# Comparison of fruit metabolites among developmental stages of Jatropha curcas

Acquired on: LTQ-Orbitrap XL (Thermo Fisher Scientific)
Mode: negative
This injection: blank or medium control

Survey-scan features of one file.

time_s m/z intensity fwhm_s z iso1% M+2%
2864 964.504 5.6e4 67 - - -
2864 1323.649 5.1e4 42 - - -
2864 888.457 4.6e4 39 - - -
2864 577.438 4.4e4 9 - - -
2864 310.177 4.2e4 55 - - -
2864 577.286 4.2e4 28 - - -
2864 680.341 3.4e4 34 - - -
2864 380.246 3.0e4 16 - - -
2866 715.517 7.0e4 28 - - -
2866 649.364 5.3e4 106 - - -
2866 349.098 5.3e4 37 - - -
2866 218.957 4.1e4 28 - - -
2866 826.587 3.8e4 27 - - -
2866 465.269 3.8e4 12 - - -
2866 198.957 3.7e4 37 - - -
2868 577.336 6.5e4 19 - - -
2868 188.707 5.8e4 642 - - -
2868 647.340 5.5e4 25 - - -
2868 456.269 4.7e4 12 - - -
2868 297.243 3.5e4 48 - - -
2868 852.515 3.2e4 23 - - -
2870 1081.764 5.0e4 57 - - -
2870 553.250 4.1e4 30 - - -
2870 197.899 3.3e4 30 - - -
2870 715.220 3.3e4 12 - - -
2871 584.354 6.8e4 92 - - -
2871 779.588 4.8e4 39 - - -
2871 1060.753 4.7e4 42 - - -
2871 392.291 4.7e4 58 - - -
2871 471.264 4.3e4 18 - - -
2871 577.190 4.2e4 9 - - -
2871 266.964 4.0e4 23 - - -
2871 267.232 3.8e4 12 - - -
2871 577.163 3.3e4 14 - - -
2871 473.281 3.2e4 9 - - -
2873 577.382 6.1e4 11 - - -
2873 444.921 4.6e4 89 - - -
2873 763.602 4.4e4 18 - - -
2875 1032.574 5.8e4 21 - - -
2875 1157.802 4.3e4 18 - - -
2875 514.305 4.1e4 18 - - -
2875 791.607 3.7e4 18 - - -
2877 823.490 4.1e4 48 - - -
2878 188.678 3.1e4 73 - - -
2880 576.989 5.0e4 11 - - -
2880 700.208 4.3e4 19 - - -
2880 1102.754 4.0e4 50 - - -
2880 188.734 3.4e4 11 - - -
2880 661.388 3.3e4 12 - - -
2882 381.240 4.0e4 27 - - -
2882 1067.702 3.4e4 11 - - -
2884 888.448 5.6e4 14 - - -
2884 1089.795 4.8e4 12 - - -
2884 765.554 3.8e4 23 - - -
2884 315.253 3.8e4 25 - - -
2884 431.219 3.4e4 19 - - -
2884 661.329 3.4e4 9 - - -
2884 643.317 3.2e4 12 - - -
2884 1017.359 3.2e4 18 - - -
2887 717.444 3.1e4 14 - - -
2887 351.184 2.9e4 16 - - -
2889 1182.435 3.6e4 35 - - -
2891 577.227 5.8e4 14 - - -
2891 520.338 5.7e4 48 - - -
2891 577.138 4.9e4 27 - - -
2891 220.965 3.7e4 14 - - -
2893 822.488 5.9e4 202 - - -
2893 868.295 4.6e4 12 - - -
2893 351.100 4.5e4 28 - - -
2893 469.293 3.2e4 20 - - -
2894 759.386 4.6e4 32 - - -
2894 222.963 3.6e4 23 - - -
2896 507.189 3.5e4 9 - - -
2896 369.300 3.5e4 32 - - -
2898 490.128 6.7e4 18 - - -
2898 851.512 5.8e4 18 - - -
2898 788.439 4.5e4 21 - - -
2898 577.287 4.0e4 16 - - -
2898 1111.818 3.7e4 23 - - -
2901 1088.795 3.6e4 46 - - -
2901 1041.605 3.6e4 12 - - -
2901 809.480 3.1e4 12 - - -
2903 349.098 5.1e4 75 - - -
2903 695.393 4.6e4 27 - - -
2903 348.109 4.3e4 14 - - -
2903 576.813 4.1e4 12 - - -
2903 849.521 3.6e4 20 - - -
2903 1134.772 3.1e4 23 - - -
2903 576.894 2.9e4 12 - - -
2905 576.769 4.7e4 12 - - -
2907 576.802 4.0e4 12 - - -
2909 542.157 4.4e4 61 - - -
2909 682.337 3.7e4 23 - - -
2910 829.318 6.5e4 82 - - -
2910 827.450 5.4e4 32 - - -
2910 836.357 5.3e4 64 - - -
2910 514.305 5.0e4 73 - - -
2910 577.068 5.0e4 11 - - -
2910 451.290 4.5e4 50 - - -
2910 869.447 4.3e4 55 - - -
